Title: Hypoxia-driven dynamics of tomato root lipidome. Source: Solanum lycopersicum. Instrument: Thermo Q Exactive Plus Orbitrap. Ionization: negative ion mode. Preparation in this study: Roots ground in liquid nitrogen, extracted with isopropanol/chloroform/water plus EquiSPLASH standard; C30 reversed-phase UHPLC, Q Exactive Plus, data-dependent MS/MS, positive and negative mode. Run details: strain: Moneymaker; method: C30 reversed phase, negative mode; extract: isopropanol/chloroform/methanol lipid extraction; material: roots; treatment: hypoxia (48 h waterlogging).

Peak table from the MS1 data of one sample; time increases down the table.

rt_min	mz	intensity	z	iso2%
15.68	643.5500	1.2e5	-	-
15.70	100.9244	9.4e4	1	-
15.71	744.5457	4.7e5	1	4
15.71	930.6593	1.2e5	1	-
15.73	116.9196	4.3e5	-	-
15.74	768.5548	2.9e5	1	14
15.74	113.0226	1.7e5	-	-
15.76	112.9803	1.4e5	-	-
15.78	116.9194	4.9e5	-	-
15.79	113.0225	1.6e5	-	-
15.80	112.9801	1.6e5	-	-
15.83	113.9875	5.1e5	-	-
15.84	158.9896	8.8e4	-	-
15.85	133.9223	2.6e5	-	-
15.85	145.0494	2.0e5	-	-
15.85	114.9326	1.9e5	-	-
15.88	112.9445	1.4e5	-	-
15.91	113.0226	1.9e5	-	-
15.94	113.9875	5.0e5	-	-
15.95	112.9453	1.8e5	-	-
15.96	129.0544	9.9e4	-	-
15.97	112.9802	1.6e5	-	-
15.97	103.0386	1.1e5	-	-
15.98	844.6072	2.9e5	1	-
15.98	589.4839	1.9e5	1	10
15.98	738.5503	1.5e5	-	-
15.98	670.5630	7.9e4	1	-
15.98	784.5401	9.3e4	1	18
15.98	548.3649	6.8e4	-	-
15.99	113.0229	2.0e5	-	-
15.99	826.5605	1.3e5	1	-
16.01	112.9807	1.2e5	-	-
16.02	666.5291	1.5e5	1	12
16.03	856.6071	2.4e5	-	-
16.03	712.5193	1.2e5	1	-
16.04	598.5416	1.8e5	1	12
16.04	112.9799	1.6e5	-	-
16.07	756.5552	2.6e5	1	14
16.07	857.6107	1.3e5	1	-
16.07	158.9896	1.1e5	-	-
16.07	801.5734	7.8e4	1	20
16.07	794.5705	6.9e4	1	-
16.09	113.9248	3.4e5	-	-
16.09	832.6074	2.8e5	1	14
16.11	133.9223	2.7e5	-	-
16.12	547.3615	1.9e5	-	-
16.13	113.0221	1.4e5	-	-
16.13	138.0184	1.3e5	-	-
16.14	113.9875	5.4e5	-	-
16.14	156.9799	4.8e5	-	-
16.14	142.9278	2.8e5	-	-
16.17	113.0235	2.0e5	-	-
16.18	114.9326	2.0e5	-	-
16.18	158.9676	7.5e4	-	-
16.20	113.0221	1.2e5	-	-
16.23	112.9801	1.7e5	-	-
16.26	136.8903	1.5e5	-	-
16.27	112.9456	1.6e5	-	-
16.27	158.9896	1.0e5	-	-
16.28	113.9875	5.3e5	-	-
16.28	160.9727	3.1e5	-	-
16.28	200.8581	2.5e5	-	-
16.28	827.5901	2.4e5	1	16
16.28	259.9005	1.5e5	1	-
16.28	201.8583	7.0e4	-	-
16.28	158.9680	6.8e4	-	-
16.29	134.8933	4.4e5	-	-
16.29	112.9894	7.3e4	-	-
16.30	113.0232	1.9e5	-	-
16.30	501.3949	9.3e4	1	-
16.30	101.9226	8.1e4	-	-
16.32	103.0386	1.1e5	-	-
16.35	131.9143	1.5e5	-	-
16.35	162.0185	7.0e4	-	-
16.36	117.9272	5.6e5	-	-
16.36	130.9277	1.7e5	-	-
16.36	113.0238	1.4e5	-	-
16.36	199.8503	8.2e4	-	-
16.36	763.5496	8.0e4	1	-
16.36	330.8568	7.7e4	-	-
16.36	334.8545	7.1e4	-	-
16.38	213.9101	2.0e5	-	-
16.38	117.9177	2.4e5	-	-
16.40	134.9205	9.2e4	-	-
16.40	149.9357	3.6e5	-	-
16.40	100.9244	1.9e5	-	-
16.40	113.0226	1.7e5	-	-
16.40	102.9304	7.5e4	-	-
16.45	113.9248	4.3e5	-	-
16.45	142.9277	3.9e5	-	-
16.45	133.9223	3.4e5	-	-
16.45	101.9322	2.5e5	1	-
16.45	114.9326	2.4e5	-	-
16.45	112.9801	1.6e5	-	-
16.45	210.9158	1.0e5	-	-
16.45	336.8555	9.7e4	-	-
16.45	303.8983	8.9e4	-	-
16.45	118.9351	8.7e4	-	-
16.45	256.9061	7.1e4	-	-
16.46	156.9799	5.6e5	-	-
16.46	113.9875	5.1e5	-	-
16.46	189.9203	3.9e5	-	-
16.46	112.9452	1.7e5	-	-
16.46	757.5585	1.3e5	1	-
16.46	113.0219	7.6e4	-	-
16.46	158.9812	7.5e4	-	-
16.46	333.8558	7.1e4	-	-
16.48	117.9351	4.8e5	-	-
16.48	517.3896	1.2e5	-	-
16.48	176.9122	8.8e4	-	-
16.50	756.5549	2.6e5	-	-
16.50	585.3772	2.4e5	1	9
16.50	113.0231	1.9e5	-	-
16.51	160.9343	7.6e4	-	-
16.52	117.9176	2.3e5	-	-
16.52	112.9460	1.4e5	-	-
16.56	112.9447	1.4e5	-	-
16.57	112.9800	1.6e5	-	-
16.57	113.0238	1.4e5	-	-
16.60	117.9176	2.2e5	-	-
16.61	112.9805	1.5e5	-	-
16.64	113.0227	1.9e5	-	-
16.64	744.5552	6.7e4	1	-
16.68	113.0236	1.6e5	-	-
16.68	827.5894	9.1e4	1	21
16.70	112.9453	1.8e5	-	-
16.70	158.9896	1.1e5	-	-
16.71	112.9874	1.5e5	-	-
16.71	180.9723	7.7e4	-	-
16.74	113.0226	1.9e5	-	-
16.74	114.9884	1.3e5	-	-
16.77	113.9875	5.5e5	-	-
16.77	112.9800	1.7e5	-	-
16.80	834.6137	1.8e5	-	-
16.81	722.5552	1.2e5	1	15
16.81	991.6573	1.1e5	-	-
16.84	113.0232	2.0e5	-	-
16.84	112.9799	1.4e5	-	-
16.84	756.5552	9.7e4	1	13
16.87	654.5678	8.2e4	1	-
16.90	112.9458	1.3e5	-	-
16.92	256.9061	7.5e4	-	-
16.93	248.9602	1.8e5	1	-
16.93	113.0225	1.4e5	-	-
16.94	974.6238	2.9e5	1	24
16.94	200.8581	2.2e5	-	-
16.94	937.5334	1.9e5	-	-
16.94	928.6342	1.7e5	1	13
16.94	112.9451	1.2e5	-	-
16.94	341.8572	8.4e4	-	-
16.94	261.9140	8.2e4	-	-
16.96	938.5365	1.8e5	1	15
16.96	259.9005	1.3e5	-	-
16.96	158.9811	6.8e4	-	-
16.97	117.9349	6.0e5	-	-
16.97	113.9248	3.7e5	-	-
16.97	114.9326	2.4e5	-	-
16.97	100.9245	1.8e5	-	-
16.97	615.4994	1.4e5	1	13
16.97	135.8935	9.5e4	-	-
16.97	147.9200	9.4e4	-	-
16.97	342.8548	8.7e4	-	-
16.99	136.8903	2.4e5	-	-
16.99	681.5117	1.1e5	1	16
16.99	158.9675	7.2e4	-	-
17.01	113.0237	9.6e4	-	-
17.03	112.9455	1.2e5	-	-
17.08	933.6784	3.4e5	1	9
17.08	714.5070	1.2e5	-	-
17.09	158.9895	1.0e5	-	-
17.10	932.6751	5.1e5	-	-
17.10	112.9800	1.5e5	-	-
17.11	922.6389	6.7e4	-	-
17.12	112.9446	1.4e5	-	-
17.13	840.5759	6.0e5	-	-
17.13	100.9245	1.6e5	-	-
17.13	103.0386	1.2e5	-	-
17.13	158.9682	6.8e4	-	-
17.15	841.5789	2.8e5	1	-
17.20	117.9349	5.6e5	-	-
17.20	158.9896	1.0e5	-	-
17.21	113.9875	5.6e5	-	-
17.21	117.9177	2.3e5	-	-
17.21	112.9451	1.6e5	-	-
17.25	117.9349	6.0e5	-	-
17.25	100.9245	1.8e5	-	-
17.25	336.8555	9.8e4	-	-
17.26	112.9801	1.6e5	-	-
17.28	112.9806	1.7e5	-	-
17.29	303.8984	8.8e4	-	-
17.29	199.8503	7.8e4	-	-
17.30	462.4034	2.7e5	1	-
17.30	575.3927	2.0e5	1	-
17.32	113.0227	2.2e5	-	-
17.33	499.3792	1.0e5	1	-
17.34	113.9875	5.9e5	-	-
17.35	828.5761	3.4e5	-	-
17.35	112.9803	1.5e5	-	-
17.35	746.5615	6.9e4	-	-
17.36	112.9459	1.6e5	-	-
17.38	744.5551	5.0e5	1	-
17.38	829.5791	1.7e5	1	-
17.38	158.9896	1.0e5	-	-
17.39	112.9799	1.6e5	-	-
17.46	515.4467	2.3e5	1	8
17.49	248.9602	1.9e5	-	-
17.50	112.9800	1.5e5	-	-
17.52	145.0494	1.8e5	-	-
17.53	113.0230	1.9e5	-	-
17.55	844.6516	1.6e5	1	16
17.56	112.9802	1.6e5	-	-
17.57	846.6223	1.2e5	1	17
17.61	131.9143	1.2e5	-	-
17.62	113.0228	2.0e5	-	-
17.64	609.5575	1.0e5	1	-
17.64	112.9895	7.4e4	-	-
17.64	158.9676	6.7e4	-	-
17.65	142.9277	3.0e5	-	-
17.65	114.9326	2.3e5	-	-
17.66	765.5285	2.2e5	1	18
17.66	271.0159	9.2e4	-	-
17.67	113.9248	3.8e5	-	-
17.67	112.9460	1.5e5	-	-
17.67	811.5188	9.9e4	-	-
17.68	117.9177	2.2e5	-	-
17.68	112.9798	1.6e5	-	-
17.68	874.6625	2.9e5	1	20
17.68	113.0228	2.1e5	-	-
17.69	333.8558	7.6e4	-	-
17.73	145.0494	1.9e5	-	-
17.74	112.9802	1.6e5	-	-
17.75	149.9357	3.9e5	-	-
17.75	200.8581	3.0e5	-	-
17.75	142.9277	2.8e5	-	-
17.75	782.5705	2.3e5	1	16
17.75	259.9005	2.1e5	-	-
17.75	256.9061	9.3e4	-	-
17.75	294.9502	8.0e4	-	-
17.75	135.8935	7.9e4	-	-
17.75	158.9812	6.7e4	-	-
17.77	201.8583	7.8e4	-	-
17.78	113.9875	5.2e5	-	-
17.80	485.3999	7.2e4	-	-
17.81	156.9799	4.9e5	-	-
17.81	136.8903	2.0e5	-	-
17.83	946.6904	1.2e5	1	-
17.84	117.9176	2.0e5	-	-
17.84	158.9676	6.9e4	-	-
17.85	529.4624	2.3e5	1	11
17.85	127.0387	6.8e4	-	-
17.85	113.9875	5.1e5	-	-
17.86	796.5864	7.3e4	1	-
17.88	956.6135	1.0e5	-	-
17.90	842.6362	4.8e5	1	17
17.91	113.9875	5.4e5	-	-
17.91	117.9177	1.9e5	-	-
17.91	112.9450	1.7e5	-	-
17.92	112.9801	1.6e5	-	-
17.93	113.0236	1.9e5	-	-
17.97	112.9456	1.5e5	-	-
17.99	113.0225	1.7e5	-	-
18.00	113.9875	5.6e5	-	-
18.02	112.9805	1.5e5	-	-
18.02	158.9896	1.0e5	-	-
18.04	668.5838	1.1e5	-	-
18.06	736.5710	1.2e5	1	14
18.07	782.5608	8.1e4	1	-
18.10	145.0494	2.3e5	-	-
18.11	113.0231	2.0e5	-	-
18.11	103.0386	1.4e5	-	-
18.11	127.0387	6.7e4	-	-
18.12	113.9875	5.3e5	-	-
18.13	114.9326	2.4e5	-	-
18.13	145.9300	1.7e5	-	-
18.13	158.9673	6.9e4	-	-
18.14	113.9248	4.0e5	-	-
18.14	102.9304	6.6e4	-	-
18.15	146.9206	1.5e5	1	-
18.17	117.9349	6.2e5	-	-
18.17	156.9799	5.0e5	-	-
18.17	133.9223	3.6e5	-	-
18.17	117.9176	2.4e5	-	-
18.17	112.9801	1.6e5	-	-
18.17	130.9277	1.6e5	-	-
18.17	210.9157	9.8e4	-	-
18.17	256.9061	7.3e4	-	-
18.18	547.3615	1.4e5	1	-
18.20	142.9278	3.5e5	-	-
18.21	113.9875	4.9e5	-	-
18.22	112.9449	1.6e5	-	-
18.25	874.6627	2.2e5	1	-
18.25	112.9806	1.4e5	-	-
18.26	113.0231	1.9e5	-	-
18.27	113.9248	3.5e5	-	-
18.27	855.5948	1.7e5	1	8
18.29	114.9326	2.1e5	-	-
18.30	854.5914	3.0e5	-	-
18.30	133.9223	2.9e5	-	-
18.30	768.5879	1.7e5	1	-
18.30	112.9807	1.5e5	-	-
18.31	113.0228	1.7e5	-	-
18.31	530.4660	7.0e4	-	-
18.35	884.6387	2.2e5	1	22
18.35	113.0226	1.8e5	-	-
18.35	112.9800	1.5e5	-	-
18.37	529.4625	1.9e5	-	-
18.37	652.5867	1.1e5	1	-
18.37	798.5195	7.6e4	-	-
18.37	715.5843	6.8e4	1	-
18.38	142.9278	2.7e5	-	-
18.39	112.9801	1.4e5	-	-
18.40	113.9875	5.3e5	-	-
18.45	117.9349	5.2e5	-	-
18.45	113.0231	1.9e5	-	-
18.47	142.9278	2.8e5	-	-
18.49	113.0219	9.1e4	-	-
18.52	158.9896	9.6e4	-	-
18.53	113.9875	5.4e5	-	-
18.56	112.9801	1.6e5	-	-
18.58	113.0228	2.0e5	-	-
18.59	117.9176	1.9e5	-	-
18.59	112.9462	1.3e5	-	-
18.60	114.9884	1.2e5	-	-
18.60	872.6385	2.5e5	1	21
18.60	112.9804	1.6e5	-	-
18.62	117.9349	4.7e5	-	-
18.64	856.6518	1.1e5	1	-
18.66	112.9450	1.7e5	-	-
18.68	156.9799	4.6e5	-	-
18.70	113.9875	6.2e5	-	-
18.73	114.9326	2.3e5	-	-
18.73	146.9223	1.0e5	-	-
18.73	131.0700	6.6e4	-	-
18.75	826.5965	7.3e4	-	-
18.77	158.9895	1.0e5	-	-
18.78	156.9799	4.5e5	-	-
18.78	784.5860	2.4e5	1	12
18.78	112.9456	1.7e5	-	-
18.81	998.7217	1.7e5	1	-
18.81	112.9451	1.5e5	-	-
18.87	112.9801	1.6e5	-	-
18.89	113.0226	1.9e5	-	-
18.92	158.9896	1.0e5	-	-
18.96	112.9458	1.6e5	-	-
19.01	113.0233	2.0e5	-	-
19.01	334.8545	1.3e5	-	-
19.01	274.8957	7.8e4	-	-
19.02	135.8935	1.3e5	-	-
19.02	335.8559	9.2e4	-	-
19.02	228.9053	8.9e4	-	-
19.05	200.8581	4.5e5	-	-
19.05	136.8903	3.3e5	-	-
19.05	259.9006	2.8e5	1	-
19.05	201.8583	1.2e5	-	-
19.05	333.8559	1.2e5	-	-
19.05	197.9624	8.9e4	-	-
19.05	526.3324	8.3e4	1	-
19.05	184.8889	8.1e4	-	-
19.06	113.9248	4.0e5	-	-
19.06	216.8790	3.3e5	-	-
19.06	118.9228	3.2e5	-	-
19.06	224.8797	2.3e5	-	-
19.06	336.8555	2.0e5	1	47
19.06	218.8773	2.0e5	-	-
19.06	130.9277	1.7e5	-	-
19.06	256.9062	1.5e5	-	-
19.06	499.4156	1.4e5	1	-
19.06	271.0159	1.3e5	-	-
19.06	112.9446	1.1e5	-	-
19.06	330.8568	9.9e4	-	-
19.06	342.8547	9.6e4	-	-
19.06	196.8781	9.5e4	-	-
19.06	294.9502	8.6e4	-	-
19.06	261.9141	8.0e4	-	-
19.06	206.8501	7.5e4	-	-
19.06	341.8571	7.3e4	-	-
19.06	856.6522	7.2e4	1	-
19.06	260.8989	7.0e4	-	-
19.06	332.8548	6.8e4	-	-
19.06	194.8775	6.8e4	-	-
19.06	317.0057	6.7e4	-	-
19.08	222.8777	5.6e5	-	-
19.08	826.5871	5.0e5	1	22
19.08	133.9223	3.9e5	1	-
19.08	160.9727	3.7e5	-	-
19.08	220.8769	3.6e5	-	-
19.08	248.9602	3.5e5	1	-
19.08	219.8781	3.4e5	-	-
19.08	142.9277	3.4e5	-	-
19.08	221.8782	2.1e5	-	-
19.08	712.6098	2.0e5	-	-
19.08	113.0227	1.6e5	-	-
19.08	860.6385	1.6e5	1	14
19.08	280.8982	1.1e5	-	-
19.08	188.8869	1.1e5	-	-
19.08	187.8879	1.1e5	-	-
19.08	162.8923	1.0e5	-	-
19.08	212.8490	9.3e4	-	-
19.08	186.8871	8.4e4	-	-
19.08	156.8937	7.6e4	-	-
